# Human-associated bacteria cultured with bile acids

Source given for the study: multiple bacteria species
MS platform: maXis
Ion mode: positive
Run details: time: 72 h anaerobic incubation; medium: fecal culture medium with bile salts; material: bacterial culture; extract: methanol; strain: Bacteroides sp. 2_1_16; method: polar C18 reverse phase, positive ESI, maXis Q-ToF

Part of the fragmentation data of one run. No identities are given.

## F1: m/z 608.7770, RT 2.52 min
strong (>30%): 189.0862 171.0755
medium (5-30%): 559.2410 541.2234 460.2526 395.2633 256.1668 213.1221 120.0796 86.0587

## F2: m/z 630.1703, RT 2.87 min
strong (>30%): 476.1144 331.1011 303.0852
medium (5-30%): 483.1161 477.1140 377.0565 331.0620 325.0717 304.0881 177.0527

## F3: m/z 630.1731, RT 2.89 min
strong (>30%): 476.1257 331.1018 303.0877
medium (5-30%): 477.1137 476.0879 472.2336 436.0343 395.0674 304.0901 153.0161

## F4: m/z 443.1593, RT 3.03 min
strong (>30%): 345.1845 261.1275 142.0874
medium (5-30%): 346.1858 263.1252 243.1151 219.1223 186.0605 184.0956 132.0439

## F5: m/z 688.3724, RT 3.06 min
strong (>30%): 437.2077 409.2106 338.1329 169.1325 116.0696
medium (5-30%): 607.3318 439.1954 414.2831 364.2514 197.1277

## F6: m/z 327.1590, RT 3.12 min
strong (>30%): 163.0769 137.0598
medium (5-30%): 317.2015 314.7988 281.0708 262.1890 138.0583 133.0642 119.0646 80.0506

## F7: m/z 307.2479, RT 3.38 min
strong (>30%): 156.0770
medium (5-30%): 290.2149 245.1033 230.0775 218.0295 173.0591 156.0127 155.0701 118.9258 108.0431

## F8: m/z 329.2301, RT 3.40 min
strong (>30%): 329.2303
medium (5-30%): 311.0759 244.9013 238.1189 234.0957 195.9586 188.0313 155.0689 130.0670 93.0511

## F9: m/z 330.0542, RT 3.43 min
strong (>30%): 315.0438 280.0291 267.9156 240.0152 230.9127 219.0386 177.0748 156.0780 108.0537 93.0575

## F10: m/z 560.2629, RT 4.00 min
strong (>30%): 560.2620
medium (5-30%): 558.2333 554.2415
weak (<5%): 557.2499 524.2639 484.8271 481.0723 432.2798 268.9098 155.1214

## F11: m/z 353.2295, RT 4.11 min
strong (>30%): 353.2285
medium (5-30%): 253.9274 249.0152 243.0124 233.1893 216.0768 207.9251 188.0810 172.9636 136.1116

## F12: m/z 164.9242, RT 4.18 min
strong (>30%): 84.9592
medium (5-30%): 163.0952 125.9906 123.0835 121.0519 120.0804 103.0555 102.9730
weak (<5%): 127.9694

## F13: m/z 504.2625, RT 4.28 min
strong (>30%): 504.2652
medium (5-30%): 502.1746 486.2516 476.2747 431.7677 393.4387 322.1509 278.0893 198.0221 80.9472

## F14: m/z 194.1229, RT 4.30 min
strong (>30%): 135.0437 107.0497
medium (5-30%): 183.9049 164.0494 137.0510 136.9280 136.0546 135.0709 108.0626 84.0529

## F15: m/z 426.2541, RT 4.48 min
strong (>30%): 353.2495 271.1693
medium (5-30%): 372.2584 371.2567 354.2552 341.0672 335.2296 318.2279 186.1450 147.1154

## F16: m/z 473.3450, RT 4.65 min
strong (>30%): 473.3434
medium (5-30%): 361.8398 353.9928 337.0526 323.2674 295.0840 290.7953 208.8509 149.8943 97.9922

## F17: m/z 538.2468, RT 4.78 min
strong (>30%): 538.2456 521.2549
medium (5-30%): 520.2399 450.0009 408.7927 339.9864 335.8976 292.0959 218.9901 107.0681

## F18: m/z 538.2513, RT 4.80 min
strong (>30%): 538.2499
medium (5-30%): 521.2467 520.2415 502.2389 451.5034 444.9938 388.8335 358.9341 99.9903 86.0975

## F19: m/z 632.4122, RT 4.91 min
strong (>30%): 355.2636
medium (5-30%): 466.2551 465.2525 447.2407 373.2751 356.2666
weak (<5%): 483.2616 431.2774 374.2765 357.2679

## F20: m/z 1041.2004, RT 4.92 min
strong (>30%): 856.5294 855.5296 633.4146 632.9138 632.4124 373.2738
medium (5-30%): 818.5881 817.5814 623.4081 355.2631

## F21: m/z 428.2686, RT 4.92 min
strong (>30%): 356.2666 355.2633
medium (5-30%): 373.2736
weak (<5%): 411.2215 254.2031 245.1521 213.1641 199.1499

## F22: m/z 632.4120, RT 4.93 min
strong (>30%): 355.2631
medium (5-30%): 483.2607 466.2547 465.2514 448.2450 447.2407 431.2726 373.2724 356.2659 337.2522

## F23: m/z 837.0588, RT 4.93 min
strong (>30%): 431.2771
medium (5-30%): 449.2875 432.2811 373.2733 355.2634
weak (<5%): 426.3226 374.2777

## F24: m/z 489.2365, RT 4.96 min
strong (>30%): 465.2513 453.2641 447.2411 433.2450 432.2837 431.2772 80.9464
medium (5-30%): 448.2413 429.2307 355.2566

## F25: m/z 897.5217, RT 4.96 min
strong (>30%): 489.2350
medium (5-30%): 491.2318 490.2408 454.2655 453.2596 449.2820 433.2820 432.2842 431.2756 355.2620

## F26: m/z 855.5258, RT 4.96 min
strong (>30%): 855.5329 465.2516
medium (5-30%): 761.8565 669.8245 483.2671 466.2557 448.2520 447.2419 355.2611 302.1462

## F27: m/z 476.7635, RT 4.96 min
strong (>30%): 465.2558 447.2426 355.2634
medium (5-30%): 467.2563 466.2581 448.2488 433.2759 429.2339 356.2665 253.1920

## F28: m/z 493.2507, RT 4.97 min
strong (>30%): 465.2526 447.2425
medium (5-30%): 483.2710 448.2451 431.2668 430.2337 429.2267 412.2250 411.2245 355.2631

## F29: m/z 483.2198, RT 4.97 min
strong (>30%): 465.2586 355.2633
medium (5-30%): 448.2480 447.2451 438.2347 429.2364 384.1481 356.2733 344.9659 186.9235

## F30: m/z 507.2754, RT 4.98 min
strong (>30%): 427.1947 355.2647
medium (5-30%): 465.2519 463.2118 450.1893 447.2356 429.2159 409.1739 373.2835 356.2731
